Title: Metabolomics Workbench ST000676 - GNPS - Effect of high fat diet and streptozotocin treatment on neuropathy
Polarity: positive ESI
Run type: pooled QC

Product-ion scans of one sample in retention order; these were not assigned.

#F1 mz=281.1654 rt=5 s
<peaks>
	121.0274,25
	122.0272,23
	123.0340,25
	149.0228,555
	150.0257,737
	151.0276,1000
	205.0856,29
	206.0890,70
	207.0901,157
	281.1678,306
</peaks>

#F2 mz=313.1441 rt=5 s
<peaks>
	59.0623,27
	91.0551,855
	149.0218,1000
	150.8852,21
	205.0845,312
	212.1301,38
	239.0699,125
	295.2345,56
	296.2209,123
	313.1440,564
</peaks>

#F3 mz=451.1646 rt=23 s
<peaks>
	112.8964,1000
	114.8915,770
	136.9404,213
	202.9681,56
	204.9677,144
	218.9423,72
	244.7800,111
	252.8589,59
	270.8289,587
	278.9011,84
	286.8066,70
	286.9277,91
	286.9674,193
	292.8749,756
	294.8703,876
	300.9489,62
	310.8152,70
	317.1248,58
	318.7167,176
	331.1327,83
	334.6983,94
	334.8543,85
	352.8355,106
	352.8958,64
	368.8623,154
	377.0929,54
	395.1164,262
	433.1791,58
</peaks>

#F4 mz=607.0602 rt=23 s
<peaks>
	112.8954,363
	114.8915,274
	136.9412,183
	138.9412,77
	212.8698,123
	234.9154,200
	236.9164,128
	262.7569,99
	268.8301,225
	270.8287,325
	278.9002,81
	286.8014,77
	292.8748,393
	294.8709,375
	308.8465,95
	310.8452,347
	312.8472,258
	332.8910,100
	334.8848,93
	336.6880,95
	408.8236,79
	410.8146,173
	426.7616,235
	450.8075,191
	506.7949,154
	508.6025,126
	508.7810,1000
	524.7411,143
</peaks>

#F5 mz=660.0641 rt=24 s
<peaks>
	112.8964,473
	114.8930,311
	136.9390,565
	201.9317,316
	207.9911,246
	218.9429,275
	234.9170,1000
	236.9194,242
	268.8316,322
	284.8087,568
	286.7987,245
	292.8777,884
	294.8732,470
	305.9716,250
	308.8480,883
	310.8508,574
	316.9193,481
	332.8954,699
	381.9093,231
	464.7888,696
	480.7597,270
	488.8377,239
	512.8696,240
	561.8602,498
	561.8948,257
	562.7600,886
	599.8997,253
	646.7400,250
</peaks>

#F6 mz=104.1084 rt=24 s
<peaks>
	58.0672,356
	59.0752,33
	60.0828,491
	104.1064,1000
</peaks>

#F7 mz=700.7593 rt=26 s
<peaks>
	112.8953,55
	136.9398,83
	210.8722,91
	226.9850,28
	234.9160,262
	308.8497,654
	316.9192,27
	332.8937,322
	406.8258,238
	406.9641,26
	430.8731,33
	504.8042,703
	528.8571,54
	602.7810,1000
	602.9288,20
	610.8613,21
	700.7545,584
</peaks>

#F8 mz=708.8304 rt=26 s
<peaks>
	136.9397,172
	218.9429,144
	234.9173,506
	316.9204,581
	332.8950,644
	414.8980,465
	430.8715,100
	512.8748,856
	528.8461,183
	610.8524,1000
	626.8257,47
	708.8284,708
</peaks>

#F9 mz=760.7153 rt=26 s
<peaks>
	136.9405,124
	184.0705,102
	218.9470,93
	234.9176,198
	286.8019,117
	292.8759,191
	294.8723,167
	308.8506,188
	310.8497,150
	316.9187,320
	318.9181,143
	332.8932,210
	334.8919,89
	466.7804,289
	466.8394,88
	488.8288,99
	496.8975,125
	504.7983,103
	564.7591,541
	564.8180,142
	580.7335,298
	580.8908,246
	662.7405,355
	662.7945,186
	700.7316,126
	700.8535,94
	700.9512,112
	760.7153,1000
</peaks>

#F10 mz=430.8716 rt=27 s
<peaks>
	136.9401,817
	234.9174,1000
	332.8954,866
	430.8709,270
</peaks>

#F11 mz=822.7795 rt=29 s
<peaks>
	176.8745,421
	340.9911,111
	425.1355,249
	437.1734,505
	437.2048,126
	498.9389,337
	500.9839,135
	549.4910,141
	577.5237,217
	583.0043,219
	596.9001,368
	658.9044,310
	664.9522,622
	702.5657,320
	718.9109,324
	724.8076,162
	724.8683,325
	760.8550,250
	762.7327,250
	762.7800,643
	762.8342,875
	762.9029,833
	762.9327,250
	762.9626,1000
	763.0045,161
	763.0533,417
	804.4807,342
	822.7782,87
</peaks>

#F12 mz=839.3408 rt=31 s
<peaks>
	425.1353,581
	453.1663,1000
	839.3391,133
</peaks>

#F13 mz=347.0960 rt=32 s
<peaks>
	120.9661,1000
	287.0779,800
	302.7448,28
	330.0005,21
	330.0103,25
	347.0965,777
</peaks>

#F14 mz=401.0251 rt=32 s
<peaks>
	119.0539,27
	119.0875,57
	136.9393,602
	138.9349,18
	160.8963,19
	163.1145,32
	174.9008,40
	178.8804,20
	218.9376,22
	219.1684,15
	221.0425,15
	267.1323,41
	281.0780,25
	281.1360,34
	303.0510,235
	303.1047,92
	303.1237,44
	317.1023,13
	319.1145,210
	319.1336,76
	319.1964,27
	340.8728,28
	341.0067,380
	341.0861,51
	345.1495,47
	383.2273,54
	384.1967,39
	401.0306,1000
</peaks>

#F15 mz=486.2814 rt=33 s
<peaks>
	71.0621,21
	71.0680,7
	83.0872,20
	89.0605,12
	100.1132,180
	105.0732,19
	121.0647,9
	124.9911,8
	133.0822,7
	143.1488,7
	177.1157,7
	185.0152,7
	187.1687,12
	267.1294,16
	283.1725,24
	327.2247,7
	371.2223,14
	371.2387,13
	387.1896,52
	425.3113,19
	426.1200,23
	426.1394,19
	428.1442,11
	451.2621,8
	469.2331,16
	469.2871,8
	469.3309,99
	486.2814,1000
</peaks>

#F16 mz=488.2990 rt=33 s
<peaks>
	74.0979,143
	101.0721,5
	101.1075,8
	102.1278,192
	119.0878,8
	387.1753,19
	415.2076,24
	428.1248,8
	453.2957,6
	453.3585,5
	486.7474,7
	488.3017,1000
</peaks>

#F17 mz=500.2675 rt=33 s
<peaks>
	59.0509,43
	69.0381,28
	86.0727,120
	86.0982,58
	105.0712,215
	112.8937,53
	114.0921,24
	117.0902,63
	121.0643,117
	147.0634,32
	175.1323,94
	233.1738,41
	267.1239,101
	374.9738,47
	387.1795,1000
	405.2880,21
	425.3083,38
	426.1413,278
	426.1691,34
	440.1127,26
	465.2188,31
	465.2783,30
	483.3527,427
	500.2747,987
</peaks>

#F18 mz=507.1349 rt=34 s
<peaks>
	409.1631,39
	425.1365,1000
	507.1365,108
</peaks>

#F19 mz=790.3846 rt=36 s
<peaks>
	105.0691,51
	121.0640,32
	267.1210,72
	281.0991,23
	387.1790,1000
	404.2058,722
	605.5484,402
	790.3793,379
</peaks>

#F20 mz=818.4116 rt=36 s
<peaks>
	119.0854,102
	135.0798,26
	267.1223,22
	281.1376,68
	387.1804,300
	404.2065,209
	415.2113,1000
	432.2375,567
	818.4105,294
</peaks>

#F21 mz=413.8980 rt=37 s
<peaks>
	88.1115,412
	119.0840,1000
	263.1266,224
	267.1185,75
	294.8961,79
	341.2038,170
	397.2543,368
</peaks>

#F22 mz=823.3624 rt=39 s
<peaks>
	409.1620,209
	437.1940,1000
	453.1679,29
	823.3708,441
</peaks>

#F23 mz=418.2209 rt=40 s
<peaks>
	107.0863,13
	119.0848,521
	120.0885,382
	121.0921,102
	122.0966,20
	130.0580,12
	133.0646,17
	135.0774,53
	136.0825,30
	137.0846,19
	267.1187,17
	283.1411,20
	284.1469,20
	298.1283,16
	383.2117,17
	400.2139,37
	401.2004,16
	418.2201,1000
</peaks>

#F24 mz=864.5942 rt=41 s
<peaks>
	119.0855,414
	281.1331,265
	297.1329,323
	298.1349,211
	415.2033,405
	415.2204,654
	416.2080,973
	416.2314,203
	417.2155,928
	431.2000,141
	432.2195,235
	432.2473,648
	433.2070,141
	433.2358,719
	434.2477,461
	438.1889,331
	449.1902,115
	450.1680,326
	450.1891,115
	450.2092,163
	450.2646,451
	451.2206,115
	453.1594,1000
	454.1704,231
	679.5507,247
	689.6492,356
	751.3245,149
	829.6539,156
</peaks>

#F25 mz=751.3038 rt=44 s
<peaks>
	337.1041,162
	437.1926,1000
	453.1638,56
	751.3091,229
</peaks>

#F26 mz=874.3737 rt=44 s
<peaks>
	119.0844,60
	415.2110,447
	432.2362,161
	443.2071,399
	459.1725,65
	460.1795,70
	460.2659,1000
	689.6417,403
	874.3729,977
</peaks>

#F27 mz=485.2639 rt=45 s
<peaks>
	71.0614,304
	325.0855,28
	425.1403,27
	468.1446,15
	468.3517,23
	485.2646,1000
</peaks>

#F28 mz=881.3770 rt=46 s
<peaks>
	453.1657,397
	467.1819,1000
	881.3805,386
</peaks>

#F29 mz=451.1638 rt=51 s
<peaks>
	83.0509,5
	117.0112,8
	119.0852,7
	147.0197,7
	165.0304,17
	175.0142,30
	231.0740,11
	275.0683,20
	283.1165,5
	313.1166,11
	321.0305,14
	331.1306,129
	339.0461,13
	347.0853,7
	377.0929,47
	387.1919,65
	395.1017,152
	433.1568,69
	434.1841,28
	451.1635,1000
</peaks>

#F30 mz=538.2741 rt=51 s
<peaks>
	135.0207,20
	331.1286,104
	377.0878,95
	387.1931,188
	395.1031,243
	433.1517,218
	437.1945,162
	438.2044,21
	449.7249,46
	451.1667,1000
	453.1614,43
	453.1886,37
	456.1628,53
	476.1505,101
	478.1545,46
	493.2108,605
</peaks>
